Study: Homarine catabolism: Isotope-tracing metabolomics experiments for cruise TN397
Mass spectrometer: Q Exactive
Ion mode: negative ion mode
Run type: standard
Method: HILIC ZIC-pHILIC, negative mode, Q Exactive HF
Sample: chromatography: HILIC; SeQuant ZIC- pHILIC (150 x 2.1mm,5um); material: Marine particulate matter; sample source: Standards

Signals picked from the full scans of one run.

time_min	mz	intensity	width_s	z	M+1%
24.23	126.0552	5.2e4	12	-	-
24.23	117.0032	5.1e4	66	-	-
24.23	233.0679	4.9e4	12	-	-
24.25	71.0239	4.8e4	7	-	-
24.26	165.0662	4.1e4	6	-	-
24.28	61.0013	2.4e5	4	-	-
24.28	129.0547	9.2e4	12	-	-
24.29	88.0393	1.0e5	81	-	-
24.29	100.0223	6.6e4	23	-	-
24.29	164.0652	5.1e4	22	-	-
24.29	99.0440	4.6e4	6	-	-
24.29	198.0781	3.8e4	7	-	-
24.31	90.0185	8.2e4	31	-	-
24.31	151.0253	6.8e4	35	-	-
24.31	164.0572	5.4e4	6	-	-
24.31	235.0836	5.0e4	11	-	-
24.31	179.0456	4.5e4	7	-	-
24.32	61.0363	1.1e5	10	-	-
24.32	112.9845	8.2e4	46	-	-
24.32	143.0705	5.2e4	22	-	-
24.32	132.0294	4.4e4	8	-	-
24.34	84.0080	4.2e5	66	-	-
24.34	129.0296	3.0e5	50	-	-
24.34	85.0396	2.6e5	79	-	-
24.34	99.0077	1.1e5	43	-	-
24.34	61.9981	9.4e4	17	-	-
24.34	206.0681	6.6e4	32	-	-
24.34	114.0298	5.7e4	54	-	-
24.34	174.0415	4.9e4	6	-	-
24.35	222.9298	5.4e4	50	-	-
24.35	208.0725	4.2e4	23	-	-
24.35	151.0698	3.9e4	14	-	-
24.37	87.0440	3.3e5	113	-	-
24.37	169.0248	4.2e4	8	-	-
24.37	172.9763	3.8e4	6	-	-
24.39	117.0182	2.0e5	66	-	-
24.39	136.0395	5.2e4	16	-	-
24.40	109.0225	8.0e4	28	-	-
24.40	93.0002	7.4e4	21	-	-
24.40	124.0588	5.3e4	15	-	-
24.40	120.9713	5.0e4	20	-	-
24.40	174.9406	4.4e4	6	-	-
24.40	230.0680	4.0e4	7	-	-
24.42	77.0134	7.6e4	79	-	-
24.42	207.9529	4.4e4	15	-	-
24.43	99.0270	9.9e4	71	-	-
24.43	66.0166	8.4e4	35	-	-
24.43	139.0616	7.3e4	23	-	-
24.43	223.0835	5.4e4	19	-	-
24.43	183.0519	4.5e4	16	-	-
24.43	198.0518	4.5e4	6	-	-
24.45	163.0506	8.0e4	22	-	-
24.45	123.0078	7.8e4	43	-	-
24.45	206.0566	4.9e4	12	-	-
24.45	127.0391	4.9e4	8	-	-
24.45	151.0141	4.5e4	13	-	-
24.45	99.0440	4.2e4	12	-	-
24.46	94.9920	2.7e5	103	-	-
24.46	112.0394	2.6e5	75	-	-
24.46	226.8677	4.7e4	17	-	-
24.46	185.0463	4.2e4	6	-	-
24.46	143.0354	3.9e4	8	-	-
24.48	127.0139	1.7e5	83	-	-
24.48	90.0184	6.6e4	6	-	-
24.48	80.0130	5.8e4	28	-	-
24.48	82.0161	5.2e4	20	-	-
24.48	176.0822	4.9e4	16	-	-
24.48	97.0281	4.9e4	6	-	-
24.48	204.0887	4.3e4	6	-	-
24.49	69.0163	1.6e5	83	-	-
24.51	96.0192	1.7e5	83	-	-
24.51	125.0540	5.2e4	29	-	-
24.52	71.0127	1.8e5	88	-	-
24.52	116.0343	1.8e5	39	-	-
24.52	103.0138	1.1e5	51	-	-
24.52	197.0676	5.0e4	7	-	-
24.52	179.0456	4.6e4	9	-	-
24.54	128.0344	2.1e5	88	-	-
24.54	142.0613	7.7e4	71	-	-
24.54	70.0287	5.8e4	14	-	-
24.54	233.0679	4.3e4	10	-	-
24.54	138.9135	4.1e4	11	-	-
24.55	157.0247	6.6e4	22	-	-
24.55	157.0114	6.6e4	77	-	-
24.55	213.0735	6.0e4	6	-	-
24.55	156.9424	5.3e4	37	-	-
24.55	124.0027	5.2e4	7	-	-
24.57	84.0080	4.6e5	27	-	-
24.57	61.0363	8.0e4	19	-	-
24.57	117.0547	3.8e4	7	-	-
24.58	228.0698	6.5e4	41	-	-
24.58	151.0335	4.6e4	14	-	-
24.58	220.0837	4.5e4	6	-	-
24.58	153.0492	4.3e4	14	-	-
24.60	169.0612	8.6e4	74	-	-
24.60	107.0114	6.2e4	11	-	-
24.60	188.0461	6.1e4	18	-	-
24.62	208.9497	5.5e4	15	-	-
24.62	111.0077	4.9e4	18	-	-
24.62	185.0464	4.4e4	7	-	-
